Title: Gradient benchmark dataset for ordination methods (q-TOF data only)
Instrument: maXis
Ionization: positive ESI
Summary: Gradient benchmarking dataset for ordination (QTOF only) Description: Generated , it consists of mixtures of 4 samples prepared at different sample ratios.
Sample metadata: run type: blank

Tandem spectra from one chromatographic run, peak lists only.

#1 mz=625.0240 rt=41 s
622.0289 = 1000, 623.0322 = 306, 540.0062 = 152, 477.9896 = 59, 558.0169 = 46, 541.0103 = 39, 475.9929 = 34, 393.9710 = 34, 455.9868 = 33

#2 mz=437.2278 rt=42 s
339.2218 = 1000, 159.9754 = 371, 337.2061 = 343, 190.0551 = 279

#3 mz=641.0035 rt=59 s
602.0211 = 1000, 603.0320 = 167, 582.0239 = 104, 517.9922 = 83, 562.0200 = 61, 540.0260 = 60, 455.9885 = 54, 311.9459 = 50, 475.9855 = 46, 538.0176 = 45

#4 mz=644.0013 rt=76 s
602.0220 = 1000, 644.0088 = 664, 603.0192 = 215, 582.0259 = 164, 604.0236 = 116, 517.9989 = 105, 371.9707 = 101, 617.9630 = 89, 540.0133 = 85, 455.9849 = 80

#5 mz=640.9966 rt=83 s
602.0211 = 1000, 603.0279 = 194, 582.0190 = 120, 540.0041 = 111, 339.2190 = 97, 517.9944 = 96, 601.9624 = 85, 562.0029 = 78, 542.0059 = 77, 538.0004 = 74

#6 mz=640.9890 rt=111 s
602.0230 = 1000, 518.0029 = 170, 603.0225 = 169, 540.0068 = 136, 582.0157 = 134, 562.0114 = 87, 542.0262 = 70, 538.0166 = 69, 455.9839 = 60, 617.9635 = 52

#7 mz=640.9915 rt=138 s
602.0229 = 1000, 603.0303 = 184, 518.0031 = 146, 582.0194 = 134, 540.0074 = 121, 435.9787 = 116, 583.0254 = 99, 619.9578 = 77, 289.9436 = 65, 617.9606 = 65

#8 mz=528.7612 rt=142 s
161.1351 = 1000, 457.2080 = 905, 416.3470 = 839, 519.7690 = 835, 115.0408 = 592, 145.0495 = 575, 417.3542 = 571, 255.2090 = 560, 457.7012 = 476, 124.1103 = 410

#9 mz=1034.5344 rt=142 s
416.3529 = 1000, 398.3432 = 417, 145.0535 = 364, 163.0574 = 324, 114.0906 = 310, 273.2226 = 297, 578.4083 = 276, 435.2642 = 273, 417.3529 = 243, 416.3158 = 209

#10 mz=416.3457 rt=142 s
273.2185 = 1000, 161.1327 = 901, 398.3408 = 755, 255.2097 = 456, 126.1302 = 280, 274.2242 = 251, 256.2111 = 246, 159.1149 = 221, 399.3456 = 217, 147.1179 = 163

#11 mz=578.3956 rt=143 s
255.2093 = 1000, 560.3933 = 606, 161.1320 = 562, 256.2138 = 267, 435.2743 = 191, 561.3994 = 175, 126.1251 = 123, 159.1163 = 120, 173.1322 = 116, 162.1309 = 106

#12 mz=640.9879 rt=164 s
602.0210 = 1000, 561.9999 = 103, 597.9608 = 98, 518.0056 = 92, 603.0230 = 82, 617.9858 = 81, 582.0232 = 79, 455.9883 = 77, 540.0088 = 76, 637.9637 = 67

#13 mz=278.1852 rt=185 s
191.0850 = 1000, 233.1321 = 810, 218.1082 = 669, 205.1011 = 555, 117.0694 = 398, 179.0826 = 379, 203.0839 = 338, 204.0937 = 330, 105.0678 = 304, 192.0902 = 300

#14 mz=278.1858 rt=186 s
191.0850 = 1000, 218.1083 = 726, 233.1319 = 574, 205.1000 = 555, 117.0687 = 452, 105.0686 = 391, 179.0844 = 384, 203.0852 = 368, 204.0922 = 343, 192.0904 = 295

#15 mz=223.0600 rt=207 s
209.0121 = 1000, 207.0294 = 895, 191.0004 = 701, 192.0014 = 539, 208.0315 = 312, 169.0334 = 283, 196.9744 = 265, 171.0179 = 250, 198.9951 = 242, 164.9822 = 229

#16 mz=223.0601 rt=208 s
191.0009 = 1000, 207.0334 = 936, 209.0108 = 876, 210.0099 = 350, 169.0373 = 294, 208.0334 = 169, 211.0097 = 149, 193.0001 = 119, 192.0049 = 106, 214.9886 = 99

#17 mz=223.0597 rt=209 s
209.0115 = 1000, 191.0004 = 864, 207.0336 = 684, 169.0341 = 323, 210.0117 = 196, 208.0318 = 180, 192.0002 = 127, 196.9745 = 113, 214.9847 = 109, 171.0145 = 109

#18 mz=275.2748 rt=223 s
256.2630 = 1000, 275.2770 = 970, 106.0844 = 323, 230.2502 = 272, 257.2707 = 164, 213.9278 = 162, 257.2476 = 146, 212.2383 = 131, 124.0183 = 122

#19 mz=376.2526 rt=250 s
292.2020 = 1000, 302.1868 = 750, 293.1856 = 606, 209.1264 = 465, 275.1754 = 350, 218.1274 = 216, 208.1468 = 195, 303.1892 = 187, 358.2553 = 166, 276.1756 = 91

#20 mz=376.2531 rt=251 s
302.1855 = 1000, 292.2011 = 849, 209.1277 = 671, 293.1872 = 554, 275.1748 = 459, 218.1289 = 299, 208.1445 = 222, 303.1886 = 163, 219.1114 = 121, 210.1278 = 91

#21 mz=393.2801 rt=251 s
376.2579 = 1000, 302.1841 = 208, 377.2650 = 187, 292.2042 = 84, 293.1861 = 81, 209.1279 = 72, 358.2438 = 39, 303.1907 = 38, 275.1765 = 38, 378.2657 = 38

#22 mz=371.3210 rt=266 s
268.2635 = 1000, 247.9303 = 88, 269.2661 = 75, 313.9413 = 46, 228.9762 = 45, 331.9534 = 36, 355.9488 = 34, 312.9534 = 32, 345.9724 = 31, 211.1997 = 30

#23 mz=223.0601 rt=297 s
171.0298 = 1000, 208.0352 = 817, 209.0101 = 765, 191.0027 = 659, 169.0330 = 654, 118.0384 = 548, 207.0307 = 447, 129.0596 = 442

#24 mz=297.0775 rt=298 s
283.0290 = 1000, 266.9991 = 839, 225.0430 = 434, 268.0003 = 221, 284.0308 = 201, 265.0214 = 198, 227.0195 = 176, 248.9850 = 173, 268.9986 = 162, 226.0449 = 157

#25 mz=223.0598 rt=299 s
209.0122 = 1000, 207.0312 = 893, 191.0002 = 862, 169.0353 = 290, 210.0128 = 256, 198.9904 = 144, 192.0023 = 136, 171.0137 = 126, 196.9747 = 117, 214.9884 = 116

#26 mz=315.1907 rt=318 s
187.1102 = 1000, 171.0796 = 235, 145.0668 = 186, 199.1086 = 186, 213.1311 = 139, 225.0450 = 119, 117.0651 = 108, 131.0807 = 105, 188.1105 = 99, 129.0705 = 97

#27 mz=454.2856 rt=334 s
313.2736 = 1000, 314.2747 = 317, 282.2765 = 140, 203.0521 = 63, 155.0098 = 61, 227.8834 = 58, 313.2176 = 54

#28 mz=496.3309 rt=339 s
184.0727 = 1000, 104.1051 = 147, 496.3358 = 107, 185.0765 = 79, 313.2765 = 64, 125.0006 = 52

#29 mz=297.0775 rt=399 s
283.0295 = 1000, 266.9998 = 680, 225.0421 = 339, 267.9967 = 272, 284.0306 = 255, 281.0518 = 175, 285.0253 = 159, 248.9904 = 148, 269.0018 = 141, 226.0405 = 122

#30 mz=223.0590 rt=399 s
209.0136 = 1000, 207.0305 = 522, 191.0038 = 439, 196.9773 = 285, 155.9768 = 219, 193.0039 = 180, 214.9901 = 179, 178.9686 = 161, 210.0056 = 145, 208.0392 = 134

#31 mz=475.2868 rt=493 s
251.0446 = 1000, 307.1081 = 899, 363.1710 = 477, 252.0487 = 122, 364.1823 = 89, 308.1151 = 72, 419.2379 = 59, 191.9550 = 47

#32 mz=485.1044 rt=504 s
227.0436 = 1000, 225.0471 = 802, 226.0460 = 795, 299.0588 = 518, 223.0652 = 473, 301.0598 = 413, 302.0639 = 341, 300.0685 = 261, 283.2578 = 207, 303.0514 = 194

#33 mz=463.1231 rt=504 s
225.0425 = 1000, 299.0612 = 987, 223.0630 = 389, 300.0619 = 257, 226.0429 = 206, 281.0504 = 141, 285.0095 = 137, 224.0643 = 106, 283.0326 = 100, 207.0309 = 96

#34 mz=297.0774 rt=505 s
283.0318 = 1000, 266.9957 = 400, 225.0418 = 397, 265.0192 = 217, 284.0305 = 169, 248.9884 = 160, 268.0018 = 158, 226.0466 = 130, 281.0466 = 114, 285.0277 = 108

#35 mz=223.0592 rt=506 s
207.0324 = 1000, 209.0132 = 749, 191.0006 = 517, 169.0316 = 362, 208.0287 = 272, 191.9977 = 226, 210.0147 = 195, 130.9453 = 186, 196.9795 = 170, 144.9825 = 152

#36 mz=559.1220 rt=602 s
225.0418 = 1000, 301.0595 = 921, 357.0653 = 797, 299.0591 = 747, 225.0618 = 694, 223.0665 = 562, 285.0249 = 470, 224.0569 = 464, 355.0740 = 393, 286.0103 = 353

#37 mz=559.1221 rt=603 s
301.0588 = 1000, 225.0431 = 841, 300.0622 = 575, 224.0652 = 510, 357.0711 = 504, 227.0399 = 492, 223.0633 = 457, 287.0068 = 415, 358.0669 = 378, 299.0614 = 363

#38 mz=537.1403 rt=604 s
285.0090 = 1000, 355.0713 = 939, 225.0427 = 872, 299.0608 = 831, 223.0626 = 660, 356.0702 = 337, 286.0088 = 246, 300.0626 = 203, 303.0201 = 181, 267.0005 = 156

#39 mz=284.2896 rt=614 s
228.8938 = 1000, 102.0940 = 555, 230.8909 = 536, 258.8881 = 508, 95.0840 = 499, 88.0739 = 497, 186.1811 = 436, 246.9032 = 384, 251.9072 = 356, 116.9702 = 319

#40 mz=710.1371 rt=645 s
710.1428 = 1000, 597.5118 = 104, 597.4774 = 95, 137.0529 = 88

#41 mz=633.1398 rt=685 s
357.0678 = 1000, 355.0713 = 590, 285.0090 = 582, 225.0578 = 513, 356.0736 = 502, 300.0611 = 431, 301.0593 = 424, 361.0215 = 364, 287.0044 = 346, 299.0630 = 314

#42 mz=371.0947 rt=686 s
285.0103 = 1000, 268.9788 = 429, 299.0609 = 421, 283.0293 = 292, 266.9997 = 290, 286.0110 = 265, 300.0617 = 160, 303.0192 = 153, 287.0045 = 137, 167.0544 = 132

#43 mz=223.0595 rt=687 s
209.0113 = 1000, 191.0005 = 979, 207.0332 = 977, 169.0342 = 360, 210.0108 = 325, 208.0307 = 277, 192.0008 = 185, 196.9754 = 158, 151.0243 = 114, 171.0190 = 112

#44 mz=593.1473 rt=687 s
285.0097 = 1000, 355.0692 = 898, 239.0938 = 866, 299.0615 = 752, 167.0556 = 548, 286.0094 = 420, 303.0173 = 351, 356.0722 = 319, 418.9932 = 268, 300.0638 = 231

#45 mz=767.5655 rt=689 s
357.2791 = 1000, 358.2777 = 322, 184.0719 = 219, 195.0030 = 214, 149.1323 = 97, 339.2718 = 70, 247.1709 = 63, 181.1176 = 52, 203.1780 = 42, 263.1964 = 39

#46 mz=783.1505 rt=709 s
184.0723 = 1000, 225.0542 = 130, 185.0772 = 120, 223.0661 = 95, 781.1937 = 95, 227.0470 = 94, 125.0583 = 90, 356.0620 = 90, 239.0843 = 89

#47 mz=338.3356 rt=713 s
149.1309 = 1000, 121.1003 = 899, 135.1151 = 888, 107.0843 = 835, 97.0994 = 823, 114.0896 = 762, 109.1000 = 704, 95.0832 = 554, 100.0743 = 456, 125.0949 = 451

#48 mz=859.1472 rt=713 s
283.0154 = 1000, 281.1173 = 500, 576.4979 = 453

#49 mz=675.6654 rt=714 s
338.3400 = 1000, 321.3137 = 340, 339.3445 = 236, 303.3038 = 223, 135.1161 = 102, 322.3177 = 94, 149.1316 = 93, 304.3073 = 82, 156.1380 = 77, 123.1159 = 66

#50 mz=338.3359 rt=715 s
135.1151 = 1000, 95.0835 = 678, 121.0994 = 677, 97.0999 = 615, 107.0830 = 607, 100.0740 = 531, 109.0993 = 529, 111.0788 = 518, 114.0897 = 488, 149.1309 = 487

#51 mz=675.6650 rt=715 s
338.3408 = 1000, 321.3144 = 361, 339.3445 = 236, 303.3040 = 214, 135.1152 = 104, 149.1325 = 99, 322.3179 = 80, 111.1147 = 64, 97.1004 = 63, 114.0899 = 53

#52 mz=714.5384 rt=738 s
262.2530 = 1000, 263.2562 = 234, 280.2593 = 153, 516.4744 = 149, 517.4752 = 93, 250.2567 = 88, 534.4836 = 74, 504.4751 = 66, 264.2652 = 66, 234.2274 = 57

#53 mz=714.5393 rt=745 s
262.2522 = 1000, 263.2566 = 189, 280.2630 = 139, 250.2511 = 124, 516.4731 = 90, 534.4849 = 62, 245.2265 = 56, 272.2571 = 53, 517.4807 = 46, 233.2270 = 34

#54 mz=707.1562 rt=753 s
707.1647 = 1000, 495.2611 = 123, 357.0655 = 108, 551.3223 = 101, 335.2538 = 87, 261.2134 = 74, 355.0709 = 71, 595.4774 = 69, 173.1330 = 69, 663.4500 = 67

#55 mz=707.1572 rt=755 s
357.0680 = 1000, 356.0723 = 665, 355.0698 = 654, 301.0608 = 578, 361.0253 = 549, 299.0630 = 526, 223.0636 = 439, 285.0106 = 401, 359.0276 = 392, 358.0677 = 382

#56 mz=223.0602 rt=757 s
209.0106 = 1000, 191.0016 = 895, 207.0327 = 587, 132.9588 = 583, 196.9781 = 391, 169.0327 = 331, 164.9492 = 319, 96.9378 = 299, 171.0120 = 270, 192.9901 = 231

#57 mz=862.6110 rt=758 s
264.2680 = 1000, 520.5064 = 270, 265.2728 = 202, 282.2788 = 130, 521.5078 = 100, 502.4987 = 93, 252.2696 = 86, 283.0217 = 49, 283.2789 = 41, 256.2625 = 37

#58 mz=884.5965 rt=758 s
884.6039 = 1000, 305.9753 = 144, 546.6819 = 42, 194.0820 = 41, 223.0651 = 38, 278.1718 = 37

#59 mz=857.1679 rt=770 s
283.0182 = 1000, 575.5071 = 135, 284.0235 = 92, 597.5070 = 53, 223.0660 = 49, 357.0706 = 45, 203.0573 = 41, 601.2812 = 37, 224.0630 = 36, 575.4506 = 36

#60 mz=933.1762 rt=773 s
933.1778 = 1000, 305.9819 = 63, 211.0932 = 53, 492.0498 = 53, 361.0275 = 44, 333.0091 = 44, 337.1248 = 36

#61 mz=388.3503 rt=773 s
122.0953 = 1000, 107.0738 = 128, 108.0722 = 99, 106.0687 = 72, 178.1248 = 70, 213.0423 = 63, 111.0779 = 60, 214.0095 = 58

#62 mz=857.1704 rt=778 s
857.1827 = 1000, 283.0190 = 463, 575.5050 = 68, 355.0715 = 66, 357.0634 = 58, 356.0769 = 57, 284.0209 = 46, 299.0641 = 44, 175.1478 = 43, 430.0914 = 43

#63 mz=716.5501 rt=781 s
264.2676 = 1000, 252.2661 = 261, 265.2695 = 226, 518.4980 = 164, 282.2787 = 116, 184.0751 = 79, 536.5030 = 63, 506.4894 = 55, 520.4988 = 54, 123.0430 = 51

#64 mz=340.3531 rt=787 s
340.3579 = 1000, 97.0995 = 112, 107.0826 = 97, 109.0987 = 76, 111.0774 = 59, 122.1073 = 52, 256.2638 = 47, 111.1169 = 46, 338.3389 = 46, 296.3194 = 43

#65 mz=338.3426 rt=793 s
116.1106 = 1000, 95.0839 = 966, 121.1018 = 943, 135.1177 = 790, 114.0893 = 779, 109.1030 = 679, 100.0652 = 523, 107.0820 = 481, 111.0780 = 439, 142.1224 = 397

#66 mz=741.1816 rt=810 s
299.0618 = 1000, 359.0265 = 430, 167.0542 = 393, 239.0930 = 332, 300.0631 = 247, 225.0435 = 226, 281.0503 = 181, 360.0261 = 168, 149.0437 = 158, 415.0328 = 139

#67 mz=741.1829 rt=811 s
299.0612 = 1000, 359.0279 = 556, 167.0545 = 435, 239.0947 = 378, 300.0614 = 255, 225.0420 = 235, 415.0363 = 209, 281.0508 = 207, 360.0277 = 166, 344.9750 = 161

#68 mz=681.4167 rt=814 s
513.2385 = 1000, 569.3002 = 844, 481.2163 = 764, 537.2776 = 551, 625.3617 = 533, 514.2451 = 437, 570.3085 = 376, 591.3593 = 287, 535.2960 = 271, 593.3265 = 234

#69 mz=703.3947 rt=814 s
671.3800 = 1000, 672.3845 = 392, 645.3679 = 286, 689.3941 = 252, 647.3436 = 165, 685.3942 = 157, 497.2754 = 148, 483.2366 = 119, 701.4276 = 106, 228.1487 = 94

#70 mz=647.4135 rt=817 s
647.4208 = 1000, 479.2314 = 114, 423.1672 = 76, 535.2972 = 71, 591.3637 = 65, 311.1269 = 47, 367.1142 = 39, 424.1794 = 35, 537.2926 = 34, 592.3547 = 33

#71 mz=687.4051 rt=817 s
687.4149 = 1000, 685.4305 = 480, 576.5058 = 27, 575.5059 = 26, 95.0842 = 24, 190.9001 = 23, 669.4064 = 20, 97.0617 = 19, 137.1292 = 19, 351.1893 = 18

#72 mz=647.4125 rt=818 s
647.4214 = 1000, 479.2307 = 227, 535.2962 = 147, 591.3612 = 107, 423.1686 = 103, 480.2454 = 71, 367.1089 = 49, 536.2968 = 38, 424.1677 = 37, 592.3591 = 25

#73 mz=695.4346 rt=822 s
535.2947 = 1000, 591.3588 = 746, 479.2320 = 449, 647.4216 = 428, 592.3631 = 400, 648.4232 = 230, 536.2953 = 226, 509.2457 = 179, 423.1705 = 116, 565.3044 = 104

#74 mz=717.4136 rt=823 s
669.4033 = 1000, 702.4002 = 922, 670.4106 = 456, 703.4041 = 381, 497.2780 = 223, 402.2884 = 167, 704.4064 = 128, 671.4070 = 109, 687.4119 = 92, 416.3061 = 88

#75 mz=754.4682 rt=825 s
639.3809 = 1000, 583.3188 = 765, 695.4461 = 571, 527.2577 = 541, 584.3195 = 371, 640.3793 = 346, 696.4537 = 227, 591.3679 = 210, 535.2880 = 185, 509.2486 = 171

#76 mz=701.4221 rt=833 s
701.4297 = 1000, 671.4036 = 28, 99.0766 = 27, 249.0897 = 26, 283.1163 = 24

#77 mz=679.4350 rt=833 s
549.3131 = 1000, 605.3738 = 780, 493.2498 = 527, 661.4428 = 489, 550.3143 = 408, 495.2587 = 306, 606.3799 = 304, 662.4406 = 286, 551.3265 = 275, 494.2518 = 272

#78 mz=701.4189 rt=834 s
671.3903 = 1000, 699.5511 = 887, 107.0822 = 867, 613.5684 = 674, 353.2335 = 660, 337.1737 = 594, 365.1527 = 594

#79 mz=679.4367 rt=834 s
549.3109 = 1000, 605.3731 = 846, 493.2478 = 607, 661.4339 = 467, 606.3774 = 356, 550.3148 = 323, 551.3264 = 256, 495.2645 = 234, 437.1872 = 198, 662.4419 = 183

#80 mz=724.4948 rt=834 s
685.4372 = 1000, 605.3756 = 938, 661.4363 = 888, 551.3281 = 518, 607.3914 = 499, 549.3127 = 498, 495.2633 = 492, 496.2693 = 364, 662.4387 = 355, 493.2508 = 331

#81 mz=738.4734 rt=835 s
567.3212 = 1000, 623.3865 = 888, 511.2596 = 854, 679.4526 = 668, 624.3901 = 446, 568.3220 = 335, 439.2019 = 311, 512.2653 = 267, 495.2639 = 258, 551.3285 = 227

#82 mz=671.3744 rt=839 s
671.3844 = 1000, 299.0649 = 126, 355.0670 = 85, 359.0342 = 75, 167.0473 = 63, 357.0702 = 41, 301.0577 = 41, 300.0668 = 39, 241.0954 = 36, 221.0743 = 35

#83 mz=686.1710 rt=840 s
223.0632 = 1000, 299.0591 = 899, 355.0629 = 672, 356.0719 = 589, 575.5050 = 542, 285.0059 = 503, 429.0942 = 439, 225.0428 = 396, 237.1115 = 229, 300.0591 = 219

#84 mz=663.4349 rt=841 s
495.2682 = 1000, 551.3283 = 576, 439.2028 = 360, 496.2705 = 258, 607.3892 = 245, 552.3333 = 177, 440.2082 = 165, 383.1432 = 116, 608.3928 = 90, 497.2702 = 73

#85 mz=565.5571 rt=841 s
310.3089 = 1000, 282.2794 = 880, 309.3308 = 250, 299.3078 = 238, 283.2790 = 173, 327.3349 = 161, 281.2952 = 140, 311.3106 = 140, 285.1269 = 73, 265.1367 = 70

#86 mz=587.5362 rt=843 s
558.0179 = 1000, 475.9990 = 148, 413.9724 = 130, 393.9558 = 118, 494.0002 = 103, 269.1029 = 72

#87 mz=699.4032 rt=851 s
699.4113 = 1000, 211.1008 = 51, 571.4680 = 50, 222.1709 = 41

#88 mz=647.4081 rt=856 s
535.2964 = 1000, 591.3557 = 689, 536.2974 = 407, 592.3634 = 384, 479.2355 = 377, 423.1732 = 167, 480.2361 = 139, 537.2929 = 123, 593.3741 = 121, 147.1134 = 78

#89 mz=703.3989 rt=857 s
671.3810 = 1000, 672.3812 = 444, 701.4332 = 371, 277.0605 = 127, 685.3954 = 118, 645.3622 = 114, 673.3809 = 111, 483.2238 = 105, 646.3658 = 83, 631.3110 = 76

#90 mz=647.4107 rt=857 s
535.2976 = 1000, 591.3597 = 922, 479.2330 = 434, 536.2993 = 382, 592.3613 = 353, 423.1699 = 192, 480.2386 = 169, 537.2996 = 92, 593.3669 = 78, 403.2026 = 45

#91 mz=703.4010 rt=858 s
671.3813 = 1000, 672.3869 = 435, 703.4113 = 247, 685.4053 = 135, 701.4302 = 129, 645.3639 = 119, 483.2240 = 96, 646.3729 = 93, 673.3942 = 90, 686.4005 = 71

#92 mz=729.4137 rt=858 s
647.4199 = 1000, 648.4271 = 936, 685.4339 = 654, 591.3542 = 598, 683.4199 = 398, 686.4412 = 364, 592.3722 = 316, 535.2961 = 313, 649.4312 = 239, 684.4133 = 172

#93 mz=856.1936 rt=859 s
357.0683 = 1000, 355.0695 = 741, 356.0694 = 700, 358.0700 = 654, 299.0629 = 613, 361.0264 = 492, 301.0576 = 446, 359.0310 = 385, 223.0617 = 362, 431.0891 = 328

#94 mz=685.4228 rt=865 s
195.0733 = 1000, 137.0562 = 983, 576.4993 = 983, 353.1649 = 780, 243.1241 = 729, 222.0806 = 721, 179.1044 = 678, 383.1850 = 678

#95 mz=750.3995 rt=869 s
709.3804 = 1000, 711.3815 = 468, 710.3798 = 424, 712.3772 = 113, 221.1148 = 72, 709.2736 = 60, 123.0412 = 55, 171.0357 = 47, 711.2855 = 46, 148.9963 = 39

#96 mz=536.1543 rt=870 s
299.0626 = 1000, 167.0543 = 479, 239.0932 = 330, 282.2788 = 320, 415.0363 = 292, 281.0502 = 221, 300.0630 = 196, 301.0620 = 193, 359.0242 = 145, 336.8032 = 140

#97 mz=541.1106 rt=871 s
541.1176 = 1000, 256.2632 = 191, 311.2916 = 111, 283.2682 = 106, 301.0649 = 93, 346.9803 = 59, 284.3007 = 57, 167.0603 = 48, 300.0693 = 44, 169.0466 = 41

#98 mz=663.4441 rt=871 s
495.2655 = 1000, 551.3267 = 541, 439.2023 = 411, 496.2667 = 344, 607.3862 = 244, 552.3288 = 216, 383.1407 = 176, 663.4508 = 111, 608.3971 = 100, 440.2051 = 90

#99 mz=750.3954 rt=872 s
709.3782 = 1000, 711.3815 = 476, 710.3842 = 431, 712.3892 = 89, 750.3969 = 57, 694.3551 = 35

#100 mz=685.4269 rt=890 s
685.4349 = 1000, 137.0568 = 39, 295.1448 = 35, 252.1329 = 23, 531.3820 = 22
